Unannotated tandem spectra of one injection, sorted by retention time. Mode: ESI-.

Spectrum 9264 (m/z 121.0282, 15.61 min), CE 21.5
58.7272 <0.02>, 65.9165 <0.02>, 70.7948 <0.15>, 74.4096 <0.02>
82.4075 <0.02>, 85.5121 <0.02>, 90.2276 <0.03>, 94.0284 <0.03>
114.7762 <0.02>, 121.0282 <1.00>

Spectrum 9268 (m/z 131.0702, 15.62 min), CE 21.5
68.9978 <0.76>, 69.0021 <1.00>, 69.0331 <0.08>, 80.0790 <0.06>
85.0642 <0.21>, 87.0438 <0.60>, 99.9245 <0.19>, 113.0231 <0.08>
113.9248 <0.32>, 131.0700 <0.40>

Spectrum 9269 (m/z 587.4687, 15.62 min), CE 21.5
70.8816 <0.05>, 70.8857 <0.09>, 228.0278 <0.02>, 335.1486 <0.02>
359.0910 <0.02>, 543.4736 <0.03>, 556.0598 <0.02>, 587.4684 <1.00>

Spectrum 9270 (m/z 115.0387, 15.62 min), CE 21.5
68.9943 <0.58>, 90.8723 <0.04>, 97.9300 <0.18>, 99.9244 <1.00>
115.0392 <0.06>

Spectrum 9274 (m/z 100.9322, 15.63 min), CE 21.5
99.9244 <0.33>, 100.9026 <0.01>, 100.9246 <0.39>, 100.9322 <1.00>
100.9662 <0.01>, 101.0229 <0.02>

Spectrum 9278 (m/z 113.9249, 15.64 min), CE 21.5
59.0486 <0.06>, 68.9943 <1.00>, 69.9976 <0.91>, 97.9299 <0.07>
113.9249 <0.59>

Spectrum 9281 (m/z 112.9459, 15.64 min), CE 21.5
68.9942 <1.00>

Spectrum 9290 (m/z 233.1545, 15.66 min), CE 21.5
62.9619 <0.01>, 83.0488 <0.02>, 84.8888 <0.01>, 97.0641 <0.01>
104.9363 <0.01>, 159.0653 <0.02>, 188.9423 <0.02>, 233.1541 <1.00>

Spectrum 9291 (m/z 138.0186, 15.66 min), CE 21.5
50.8984 <0.03>, 108.0200 <0.07>, 111.0075 <0.04>, 138.0185 <1.00>

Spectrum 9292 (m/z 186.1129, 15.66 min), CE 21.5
84.8942 <0.03>, 125.0960 <0.61>, 142.8971 <0.05>, 158.8919 <0.07>
186.1128 <1.00>

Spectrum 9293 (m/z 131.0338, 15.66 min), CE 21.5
69.0330 <0.14>, 85.0644 <0.29>, 87.0435 <1.00>, 99.9243 <0.30>
113.9247 <0.82>, 131.0338 <0.55>

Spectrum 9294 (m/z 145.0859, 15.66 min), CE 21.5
70.9204 <0.07>, 83.0488 <0.11>, 99.0801 <0.05>, 99.9243 <0.05>
100.9322 <0.41>, 101.0593 <0.10>, 115.9194 <1.00>, 116.9195 <0.11>
116.9273 <0.04>, 145.0859 <0.07>

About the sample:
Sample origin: Solanum lycopersicum
Mass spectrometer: Thermo Q Exactive Plus Orbitrap
Preparation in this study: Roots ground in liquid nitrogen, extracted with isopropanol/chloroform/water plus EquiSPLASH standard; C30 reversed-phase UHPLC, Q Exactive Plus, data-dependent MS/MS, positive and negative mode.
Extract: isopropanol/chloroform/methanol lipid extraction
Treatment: hypoxia (48 h waterlogging)
Method: C30 reversed phase, negative mode
Strain: Moneymaker
Material: roots
Project: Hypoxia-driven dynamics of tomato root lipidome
